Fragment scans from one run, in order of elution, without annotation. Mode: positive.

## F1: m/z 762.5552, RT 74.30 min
{"peak_mz": [184.024,607.433,663.518,744.696,745.818], "intensity": [183,75,1000,137,103]}

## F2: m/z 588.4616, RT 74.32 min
{"peak_mz": [123.143,142.054,400.307,447.424,448.300,458.298,489.224,525.360,530.408,552.584,553.495,569.749,570.464,571.440], "intensity": [57,392,77,81,56,64,171,104,83,126,82,138,1000,354]}

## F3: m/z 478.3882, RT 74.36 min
{"peak_mz": [432.382,433.336,460.388,461.392,478.386], "intensity": [42,1000,202,76,125]}

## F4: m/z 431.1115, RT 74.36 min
{"peak_mz": [98.984,208.953,210.950,320.919,361.025], "intensity": [1000,338,170,57,69]}

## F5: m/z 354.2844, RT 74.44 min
{"peak_mz": [103.049,175.050,336.371,337.243], "intensity": [1000,730,82,317]}

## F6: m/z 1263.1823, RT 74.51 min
{"peak_mz": [409.369,415.491,483.543,818.007,892.094,918.051,1008.106,1090.292,1164.260,1176.281,1245.212,1246.246], "intensity": [56,48,48,87,51,42,44,56,56,43,156,1000]}

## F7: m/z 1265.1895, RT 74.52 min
{"peak_mz": [368.395,410.320,531.629,559.624,750.663,805.836,873.984,1056.171,1092.221,1098.055,1205.303,1246.593,1247.616,1248.312], "intensity": [51,45,53,47,47,46,47,56,73,55,62,115,289,1000]}

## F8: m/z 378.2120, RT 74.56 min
{"peak_mz": [99.048,100.093,111.060,115.028,123.153,248.042,315.187,318.354,320.263,333.254,343.155,359.427,360.240,361.247], "intensity": [119,105,112,157,140,124,139,140,108,107,138,150,1000,540]}

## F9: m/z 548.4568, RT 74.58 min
{"peak_mz": [306.133,418.232,448.401,449.312,461.174,475.478,488.422,489.455,490.343,503.430,512.448,513.370,530.403,531.376], "intensity": [122,166,99,206,59,97,137,92,110,86,61,65,1000,377]}

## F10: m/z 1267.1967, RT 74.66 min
{"peak_mz": [463.385,603.266,737.709,763.781,957.051,1044.361,1168.298,1205.291,1207.282,1222.499,1224.575,1235.330,1249.377,1250.322], "intensity": [87,158,76,124,135,76,103,118,80,92,77,105,1000,805]}

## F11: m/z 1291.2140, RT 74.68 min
{"peak_mz": [574.563,683.559,782.562,1035.137,1056.221,1076.326,1150.837,1204.668,1232.577,1244.588,1248.273,1273.415,1274.489,1275.548], "intensity": [75,70,71,62,80,67,54,69,280,66,67,157,1000,58]}

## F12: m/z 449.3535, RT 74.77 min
{"peak_mz": [86.106,99.091,141.090,142.093,143.189,289.120,290.163,291.147,308.283,309.271,389.369,413.333,431.443,432.458], "intensity": [106,252,799,590,180,384,830,1000,305,316,115,89,708,83]}

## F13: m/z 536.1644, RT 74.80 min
{"peak_mz": [100.112,147.066,149.045,167.055,221.084,223.063,239.095,281.051,299.062,326.965,341.018,344.976,359.028,415.036], "intensity": [124,53,569,116,122,96,56,833,1000,66,117,227,153,473]}

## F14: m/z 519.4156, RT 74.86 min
{"peak_mz": [281.148,420.380,425.247,431.275,459.471,461.372,473.528,474.403,477.387,483.461,501.481,502.364,503.267,511.091], "intensity": [65,69,47,73,167,147,92,100,72,114,1000,172,121,50]}

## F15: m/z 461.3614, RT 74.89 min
{"peak_mz": [83.092,99.074,113.122,141.087,148.988,155.093,289.131,303.201,307.257,321.164,405.130,443.373], "intensity": [87,330,58,684,101,512,1000,738,380,304,53,253]}

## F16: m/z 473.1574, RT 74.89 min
{"peak_mz": [103.075,116.968,195.036,237.083,417.219], "intensity": [46,181,1000,380,67]}

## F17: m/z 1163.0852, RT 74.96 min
{"peak_mz": [861.870,889.897,917.915,1145.320], "intensity": [1000,810,59,70]}

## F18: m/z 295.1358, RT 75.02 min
{"peak_mz": [123.103,137.117,151.192,207.081,221.208,235.182,237.119,249.185,253.174,259.236,263.301,267.244,277.182,278.169], "intensity": [143,52,54,78,65,125,420,97,49,124,46,79,1000,73]}

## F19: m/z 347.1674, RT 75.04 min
{"peak_mz": [111.097,123.087,207.139,221.231,235.126,237.022,259.032,287.097,289.135,301.321,305.209,311.174,329.237,330.233], "intensity": [66,71,63,62,80,206,64,169,134,83,320,195,1000,334]}

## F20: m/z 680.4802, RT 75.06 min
{"peak_mz": [606.561,620.470,622.693,623.626,624.488,635.524,644.723,645.682,662.509,663.515], "intensity": [46,68,50,55,255,47,43,52,1000,233]}

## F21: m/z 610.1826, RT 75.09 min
{"peak_mz": [100.112,149.045,221.084,239.095,266.998,281.051,283.263,285.009,299.061,344.976,355.069,400.984,415.036,418.994], "intensity": [76,209,325,142,73,191,69,403,213,68,1000,149,97,76]}

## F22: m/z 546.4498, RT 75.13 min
{"peak_mz": [446.546,447.338,528.511,529.404], "intensity": [68,1000,175,181]}

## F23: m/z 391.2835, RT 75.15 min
{"peak_mz": [113.085,148.965,166.972,261.053,279.108,373.311], "intensity": [331,1000,202,218,936,73]}

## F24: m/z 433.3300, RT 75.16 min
{"peak_mz": [85.089,99.096,127.061,141.048,148.947,275.075,289.024,293.112,307.153,320.866,322.882,415.389,416.280], "intensity": [315,153,605,630,157,937,1000,297,254,365,260,198,61]}

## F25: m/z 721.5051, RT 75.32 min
{"peak_mz": [184.117,591.348,604.490,647.476,658.626,661.559,663.894,664.849,676.958,685.657,686.726,702.952,703.604,704.749], "intensity": [218,140,78,98,95,581,114,86,109,180,175,253,1000,207]}

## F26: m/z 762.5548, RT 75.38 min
{"peak_mz": [100.112,184.073,495.265,551.327,607.390], "intensity": [1000,667,94,137,110]}

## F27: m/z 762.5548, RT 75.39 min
{"peak_mz": [183.989,607.392,663.483,744.754,745.802], "intensity": [144,87,1000,68,82]}

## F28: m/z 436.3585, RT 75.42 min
{"peak_mz": [100.078,322.989,391.268,418.361,419.364], "intensity": [618,45,1000,150,61]}

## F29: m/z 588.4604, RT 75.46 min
{"peak_mz": [142.014,447.440,453.279,458.366,489.209,525.417,528.485,529.515,530.464,543.448,552.626,553.445,570.480,571.500], "intensity": [350,69,94,86,78,80,194,81,120,59,79,80,1000,514]}

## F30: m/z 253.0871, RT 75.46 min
{"peak_mz": [100.112,108.926,126.937,132.963,150.973,168.984,211.031], "intensity": [60,415,111,147,47,1000,173]}

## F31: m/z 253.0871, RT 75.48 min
{"peak_mz": [151.142,168.936,193.110,195.158,211.065,217.231,235.166,236.022], "intensity": [40,85,171,140,1000,126,578,56]}

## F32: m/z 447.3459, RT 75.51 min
{"peak_mz": [85.103,99.094,141.101,148.975,289.116,307.150], "intensity": [179,160,686,54,1000,291]}

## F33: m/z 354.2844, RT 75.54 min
{"peak_mz": [103.076,175.077,337.237], "intensity": [1000,710,289]}

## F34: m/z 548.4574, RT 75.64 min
{"peak_mz": [305.076,306.218,418.422,448.433,449.396,475.510,488.464,490.421,502.481,503.482,512.497,529.827,530.500,531.478], "intensity": [137,112,157,179,454,149,158,137,115,152,92,186,1000,478]}

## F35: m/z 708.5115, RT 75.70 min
{"peak_mz": [100.112,184.073,439.200,495.265,551.327,607.390,663.452], "intensity": [93,51,44,591,1000,636,138]}

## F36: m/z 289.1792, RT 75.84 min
{"peak_mz": [106.053,107.036,161.172,177.154,215.195,227.223,228.191,229.064,230.031,247.197,253.274,261.283,271.249,272.218], "intensity": [466,312,70,81,91,120,298,485,174,169,168,118,1000,326]}

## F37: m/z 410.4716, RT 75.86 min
{"peak_mz": [123.122,216.974,311.095,347.299,350.269,351.244,352.299,353.253,365.247,369.116,374.301,392.295,393.270,410.473], "intensity": [16,18,22,11,41,11,10,9,17,13,12,162,74,1000]}

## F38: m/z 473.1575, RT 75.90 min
{"peak_mz": [100.112,103.075,116.968,195.036,237.083,361.160,417.218], "intensity": [41,61,197,1000,365,50,85]}

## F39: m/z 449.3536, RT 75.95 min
{"peak_mz": [86.099,99.077,100.104,141.066,142.087,143.106,289.216,290.155,291.121,307.318,308.121,309.257,431.331,432.344], "intensity": [90,199,102,787,495,148,396,820,1000,96,256,289,691,108]}

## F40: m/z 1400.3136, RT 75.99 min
{"peak_mz": [375.337,459.500,804.810,816.026,887.033,995.112,1116.163,1123.554,1146.974,1326.464,1338.547,1356.435,1382.668,1383.564], "intensity": [162,95,97,126,157,113,116,95,181,109,211,122,1000,483]}

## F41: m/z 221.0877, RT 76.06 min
{"peak_mz": [102.952,104.968,116.968,118.984,132.999,161.031,179.041,221.087], "intensity": [55,119,95,1000,52,473,194,646]}

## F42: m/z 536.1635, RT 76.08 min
{"peak_mz": [100.112,149.045,167.055,221.084,223.063,225.042,239.094,281.051,299.061,326.966,341.018,344.976,359.028,415.036], "intensity": [150,547,108,115,95,49,54,750,1000,54,105,237,151,462]}

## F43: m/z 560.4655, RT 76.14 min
{"peak_mz": [123.068,430.229,443.307,447.880,460.729,461.377,497.402,500.351,502.527,504.356,515.369,525.489,542.420,543.409], "intensity": [97,91,214,70,151,958,103,204,127,71,199,107,1000,562]}

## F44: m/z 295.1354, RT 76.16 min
{"peak_mz": [123.039,137.165,149.162,151.156,177.221,179.173,207.180,235.123,237.107,238.134,253.163,259.280,277.207,278.009], "intensity": [142,53,67,51,48,53,74,161,727,60,71,86,1000,128]}

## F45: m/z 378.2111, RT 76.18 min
{"peak_mz": [97.002,99.082,100.118,111.003,115.154,123.137,222.180,248.181,318.205,320.265,343.080,359.435,360.332,361.278], "intensity": [109,189,232,95,133,98,95,98,182,91,250,187,1000,649]}

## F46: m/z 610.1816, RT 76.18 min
{"peak_mz": [100.112,149.045,221.084,239.094,266.999,281.051,283.263,285.009,299.062,344.976,355.069,400.984,415.037,418.995], "intensity": [80,167,272,123,49,169,55,269,180,48,1000,113,94,62]}

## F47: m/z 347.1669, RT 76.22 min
{"peak_mz": [111.096,123.122,179.199,209.080,237.094,287.183,289.303,301.276,303.342,305.171,311.297,319.275,329.260,330.266], "intensity": [73,124,87,77,143,146,102,71,92,213,156,101,1000,440]}

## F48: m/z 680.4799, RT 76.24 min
{"peak_mz": [608.484,617.583,623.649,624.555,635.513,645.606,662.542,663.522], "intensity": [41,68,63,252,44,50,1000,264]}

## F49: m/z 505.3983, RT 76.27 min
{"peak_mz": [269.229,283.107,391.321,393.156,429.491,431.239,445.289,447.439,460.350,469.547,486.435,487.536,488.518,496.918], "intensity": [105,155,172,182,107,134,243,97,287,232,146,1000,367,135]}

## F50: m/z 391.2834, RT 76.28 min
{"peak_mz": [113.084,148.977,166.985,260.236,261.097,279.122,279.767,373.337], "intensity": [346,1000,206,43,187,967,41,107]}

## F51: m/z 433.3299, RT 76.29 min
{"peak_mz": [85.118,99.062,127.097,141.049,149.000,211.011,275.064,289.077,293.159,307.158,320.907,322.914,415.335,416.324], "intensity": [307,145,616,678,178,45,1000,973,264,231,444,340,178,64]}

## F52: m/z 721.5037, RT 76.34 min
{"peak_mz": [184.010,533.568,573.479,589.557,591.465,647.360,661.429,665.511,676.815,679.485,686.592,702.729,703.549,704.597], "intensity": [252,122,92,104,114,132,448,96,146,131,112,174,1000,205]}

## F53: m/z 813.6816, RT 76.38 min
{"peak_mz": [184.038,628.610,795.716,796.749], "intensity": [1000,87,450,66]}

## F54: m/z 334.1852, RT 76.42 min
{"peak_mz": [97.133,99.019,101.093,109.123,113.104,115.054,149.120,169.139,170.993,260.093,274.155,299.093,316.206,317.102], "intensity": [257,159,297,161,279,205,281,268,338,168,210,203,815,1000]}

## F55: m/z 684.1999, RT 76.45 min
{"peak_mz": [100.112,149.045,167.055,221.084,225.042,239.095,281.051,285.009,299.061,324.984,341.017,355.069,359.028,400.983], "intensity": [161,509,106,408,377,175,140,363,212,101,663,323,1000,154]}

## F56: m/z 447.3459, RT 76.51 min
{"peak_mz": [85.096,99.093,141.033,148.949,289.072,307.149], "intensity": [139,160,679,52,1000,278]}

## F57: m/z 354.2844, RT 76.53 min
{"peak_mz": [103.091,175.065,336.411,337.261], "intensity": [1000,724,63,306]}

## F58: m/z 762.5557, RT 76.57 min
{"peak_mz": [100.112,184.073,495.265,551.327,607.390], "intensity": [1000,533,103,160,95]}

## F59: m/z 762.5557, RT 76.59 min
{"peak_mz": [183.987,607.362,663.447,664.147,744.736], "intensity": [108,80,1000,61,93]}

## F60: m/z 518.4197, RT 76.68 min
{"peak_mz": [280.958,407.460,417.408,420.356,443.316,445.451,459.345,461.282,473.421,474.348,483.463,500.484,501.426,502.494], "intensity": [59,59,60,108,71,79,190,132,124,104,82,97,1000,203]}

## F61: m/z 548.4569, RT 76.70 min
{"peak_mz": [151.155,305.221,418.024,448.535,449.405,475.408,488.547,490.426,503.354,512.381,513.451,529.818,530.562,531.453], "intensity": [67,143,193,281,421,107,177,146,108,84,97,97,1000,395]}

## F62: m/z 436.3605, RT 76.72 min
{"peak_mz": [100.069,324.874,391.250,418.336,419.246], "intensity": [680,44,1000,204,66]}

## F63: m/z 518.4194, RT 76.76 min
{"peak_mz": [271.073,388.269,419.350,455.376,458.353,460.395,461.412,472.424,473.396,476.276,483.311,499.689,500.440,501.341], "intensity": [92,136,820,209,88,107,86,91,483,89,234,200,1000,438]}

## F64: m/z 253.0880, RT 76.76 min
{"peak_mz": [100.112,108.927,126.937,132.963,150.973,168.984,195.036,211.031,235.167], "intensity": [56,483,128,147,48,1000,45,187,41]}

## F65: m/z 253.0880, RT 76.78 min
{"peak_mz": [168.978,179.205,193.093,195.045,210.995,217.267,235.176,236.173], "intensity": [76,51,128,165,1000,127,614,41]}

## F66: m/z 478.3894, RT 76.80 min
{"peak_mz": [433.281,460.355,461.264,478.396], "intensity": [1000,212,96,146]}

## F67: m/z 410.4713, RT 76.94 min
{"peak_mz": [100.073,123.097,217.062,222.155,311.243,350.335,352.304,364.401,365.422,369.193,374.317,375.294,392.315,393.266], "intensity": [180,89,143,66,97,222,92,98,123,111,74,70,1000,547]}

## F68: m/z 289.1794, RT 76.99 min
{"peak_mz": [107.136,161.148,177.145,179.079,227.258,228.227,229.106,230.133,231.175,245.306,247.245,261.254,271.162,272.075], "intensity": [217,104,115,68,75,205,511,157,80,81,102,67,1000,189]}

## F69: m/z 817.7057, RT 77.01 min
{"peak_mz": [183.994,184.947,632.675,757.729,759.682,798.998,799.798,800.843], "intensity": [1000,175,41,57,49,98,465,112]}

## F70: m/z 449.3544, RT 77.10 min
{"peak_mz": [85.119,100.064,141.083,142.086,143.133,289.292,290.203,291.165,307.284,308.169,309.248,389.279,431.336,432.278], "intensity": [296,124,819,821,195,406,896,1000,141,272,383,175,959,128]}

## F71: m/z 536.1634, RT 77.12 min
{"peak_mz": [100.112,147.065,149.045,167.055,221.084,223.063,239.094,281.051,299.061,326.965,341.018,344.976,359.028,415.036], "intensity": [120,53,580,124,132,102,52,826,1000,70,117,237,165,473]}

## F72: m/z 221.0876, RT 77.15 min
{"peak_mz": [104.968,116.968,118.984,132.999,161.030,179.041,221.088], "intensity": [34,26,333,25,297,84,1000]}

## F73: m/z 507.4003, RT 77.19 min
{"peak_mz": [447.319,448.384,449.302,450.175,461.457,462.381,471.492,489.410,490.454], "intensity": [103,87,94,64,215,1000,93,781,112]}

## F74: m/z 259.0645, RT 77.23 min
{"peak_mz": [117.142,151.101,155.118,173.024,199.131,201.125,203.175,213.038,215.171,217.107,226.786,240.176,241.168,242.184], "intensity": [82,76,93,84,322,210,105,203,158,468,165,130,1000,489]}

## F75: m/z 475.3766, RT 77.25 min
{"peak_mz": [141.120,169.128,238.068,239.066,289.177,303.191,307.232,317.224,363.277,417.364,419.159,439.320,457.391,458.390], "intensity": [89,105,94,76,169,185,124,147,95,82,1000,78,497,144]}

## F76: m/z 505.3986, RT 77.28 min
{"peak_mz": [123.023,297.342,353.105,361.267,393.356,445.453,447.325,459.494,460.515,469.385,474.519,487.478,488.575,496.981], "intensity": [53,54,64,54,79,142,225,61,106,67,70,1000,103,170]}

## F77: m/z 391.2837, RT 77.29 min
{"peak_mz": [113.035,148.962,166.940,261.048,279.091,373.234], "intensity": [309,1000,234,224,961,130]}

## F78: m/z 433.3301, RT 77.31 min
{"peak_mz": [85.103,99.135,127.061,141.046,148.919,275.050,289.088,293.124,307.172,318.936,320.893,322.863,415.325,416.316], "intensity": [309,128,577,674,152,1000,989,242,206,64,511,315,211,82]}

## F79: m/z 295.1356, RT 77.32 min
{"peak_mz": [123.114,137.158,149.147,151.177,207.165,221.090,235.286,237.093,238.103,249.267,253.156,259.233,277.256,278.276], "intensity": [106,71,77,51,91,56,116,1000,73,89,67,137,978,78]}

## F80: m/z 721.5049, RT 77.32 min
{"peak_mz": [100.112,165.975,174.107,177.867,184.073,185.076,243.229,244.146,245.918,343.223,513.225,534.727,557.718,648.439], "intensity": [235,56,48,50,1000,131,55,50,55,55,53,54,47,51]}

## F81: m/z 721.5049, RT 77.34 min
{"peak_mz": [184.041,463.422,475.311,559.458,581.146,591.339,595.437,644.681,647.342,661.427,663.594,702.856,703.675,704.733], "intensity": [237,107,102,97,100,96,97,109,100,780,132,151,1000,238]}

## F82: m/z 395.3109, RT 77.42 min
{"peak_mz": [97.075,109.146,123.093,125.090,151.094,165.193,193.176,235.246,295.286,335.250,349.151,359.391,377.291,378.212], "intensity": [60,92,111,63,140,67,59,66,61,172,65,186,1000,87]}

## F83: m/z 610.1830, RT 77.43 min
{"peak_mz": [100.112,149.045,221.084,239.094,266.998,281.051,283.263,285.009,299.061,344.976,355.069,400.984,415.036,418.995], "intensity": [65,158,272,130,50,162,62,305,174,44,1000,127,88,66]}

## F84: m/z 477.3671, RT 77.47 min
{"peak_mz": [123.052,249.163,389.346,401.312,403.263,417.276,419.336,421.363,431.462,433.382,441.416,459.355,460.254,477.370], "intensity": [61,52,57,62,92,134,151,59,62,51,58,1000,358,441]}

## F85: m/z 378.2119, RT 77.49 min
{"peak_mz": [97.107,99.067,111.039,114.995,123.138,248.113,315.261,318.080,320.337,336.279,343.093,359.432,360.284,361.298], "intensity": [218,150,139,139,155,142,115,148,132,224,248,286,1000,770]}

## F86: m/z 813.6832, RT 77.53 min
{"peak_mz": [183.995,628.698,795.132,795.775], "intensity": [1000,79,59,339]}

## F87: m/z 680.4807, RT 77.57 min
{"peak_mz": [581.480,606.521,617.599,620.503,622.267,623.559,624.420,635.458,644.698,662.480,663.593], "intensity": [63,61,54,44,125,56,199,52,55,1000,195]}

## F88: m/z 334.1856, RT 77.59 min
{"peak_mz": [97.061,99.113,100.895,111.112,113.103,115.070,123.055,149.118,169.111,171.154,274.237,289.262,316.250,317.136], "intensity": [368,145,346,178,287,154,181,243,272,288,202,136,850,1000]}

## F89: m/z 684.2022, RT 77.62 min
{"peak_mz": [100.112,149.045,221.084,225.042,239.094,281.051,285.009,299.061,341.017,355.069,359.028,400.984,418.996,429.087], "intensity": [130,333,389,314,171,118,210,180,667,519,1000,111,84,248]}

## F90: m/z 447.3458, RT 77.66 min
{"peak_mz": [85.085,99.089,141.024,149.030,289.071,307.163], "intensity": [180,144,632,45,1000,260]}

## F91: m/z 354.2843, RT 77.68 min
{"peak_mz": [103.050,175.064,336.376,337.215], "intensity": [1000,693,70,301]}

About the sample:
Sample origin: Mus musculus
MS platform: LTQ Orbitrap Velos Pro
Preparation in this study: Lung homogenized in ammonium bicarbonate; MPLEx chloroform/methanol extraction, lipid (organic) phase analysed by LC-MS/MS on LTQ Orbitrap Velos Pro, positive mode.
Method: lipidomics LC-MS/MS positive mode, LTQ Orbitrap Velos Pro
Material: lung
Time: 2 days
Study: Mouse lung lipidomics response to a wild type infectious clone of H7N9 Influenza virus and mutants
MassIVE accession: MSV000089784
